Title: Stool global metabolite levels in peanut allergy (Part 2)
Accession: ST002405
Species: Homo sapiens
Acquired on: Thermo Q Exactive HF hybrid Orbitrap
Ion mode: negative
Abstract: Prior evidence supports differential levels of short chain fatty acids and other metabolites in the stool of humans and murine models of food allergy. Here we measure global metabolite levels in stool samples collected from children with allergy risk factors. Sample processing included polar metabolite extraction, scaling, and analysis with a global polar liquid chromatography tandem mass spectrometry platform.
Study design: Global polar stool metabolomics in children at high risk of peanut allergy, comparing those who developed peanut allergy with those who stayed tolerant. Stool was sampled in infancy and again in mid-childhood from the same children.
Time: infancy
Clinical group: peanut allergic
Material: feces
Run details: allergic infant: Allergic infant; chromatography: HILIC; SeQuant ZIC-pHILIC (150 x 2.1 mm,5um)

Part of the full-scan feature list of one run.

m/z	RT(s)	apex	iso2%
487.249	347	2.3e5	-
161.007	347	1.9e5	-
165.055	347	1.6e5	-
113.035	347	1.5e5	-
224.288	347	1.2e5	-
114.935	347	8.9e4	-
267.146	347	8.3e4	-
151.012	347	8.3e4	-
74.990	347	6.0e4	-
98.024	347	5.9e4	-
372.156	347	5.4e4	-
107.885	347	5.3e4	-
614.247	347	5.2e4	-
165.978	347	5.2e4	-
143.071	347	4.7e4	-
164.986	348	2.8e5	-
303.606	348	1.6e5	-
222.044	348	1.5e5	-
473.165	348	1.4e5	-
112.016	348	1.3e5	-
130.087	348	1.1e5	-
249.088	348	9.7e4	-
207.764	348	7.9e4	-
96.969	348	7.6e4	-
486.173	348	6.1e4	-
219.131	348	5.9e4	-
225.210	348	5.9e4	-
325.007	348	5.2e4	-
93.018	348	4.5e4	-
226.085	350	3.4e5	-
169.098	350	8.5e4	-
245.139	350	7.9e4	-
114.055	350	6.9e4	-
138.019	350	6.5e4	-
123.901	350	5.7e4	-
111.297	350	5.4e4	-
110.742	350	5.1e4	-
208.076	350	4.9e4	-
83.013	350	4.3e4	-
146.423	352	6.5e4	-
223.046	352	5.6e4	-
255.074	352	4.8e4	-
211.061	352	4.5e4	-
226.086	353	3.6e5	-
318.167	353	2.9e5	-
87.030	353	1.9e5	-
161.008	353	1.8e5	-
161.082	353	1.8e5	-
785.308	353	1.8e5	-
87.059	353	1.7e5	-
387.141	353	1.6e5	-
209.118	353	1.5e5	-
199.097	353	1.4e5	-
225.892	353	1.1e5	-
240.046	353	9.9e4	-
355.162	353	8.4e4	-
218.123	353	7.3e4	-
219.131	353	7.0e4	-
178.595	353	6.7e4	-
168.066	353	6.0e4	-
91.039	353	5.7e4	-
383.230	353	5.6e4	-
240.099	353	5.1e4	-
544.262	353	4.6e4	-
339.093	353	4.4e4	-
143.034	355	3.2e5	-
222.077	355	2.4e5	-
117.055	355	1.3e5	-
121.029	355	1.2e5	-
314.172	355	1.1e5	-
358.198	355	9.3e4	-
755.297	355	8.4e4	-
159.029	355	7.4e4	-
236.070	355	6.4e4	-
278.615	355	6.2e4	-
328.134	355	4.7e4	-
240.056	357	2.7e5	-
133.086	357	1.2e5	-
297.061	357	8.2e4	-
276.099	357	7.9e4	-
391.137	357	7.7e4	-
462.173	357	7.1e4	-
491.152	357	6.3e4	-
599.293	357	6.3e4	-
114.019	357	5.2e4	-
75.044	357	4.8e4	-
785.810	358	1.7e5	-
224.104	358	1.2e5	-
101.023	358	1.1e5	-
145.751	358	1.0e5	-
298.141	358	1.0e5	-
243.617	358	9.1e4	-
135.044	358	8.3e4	-
276.109	358	7.2e4	-
319.170	358	6.9e4	-
114.055	358	6.3e4	-
198.421	358	6.3e4	-
228.095	358	5.9e4	-
259.109	358	5.8e4	-
488.225	358	5.2e4	-
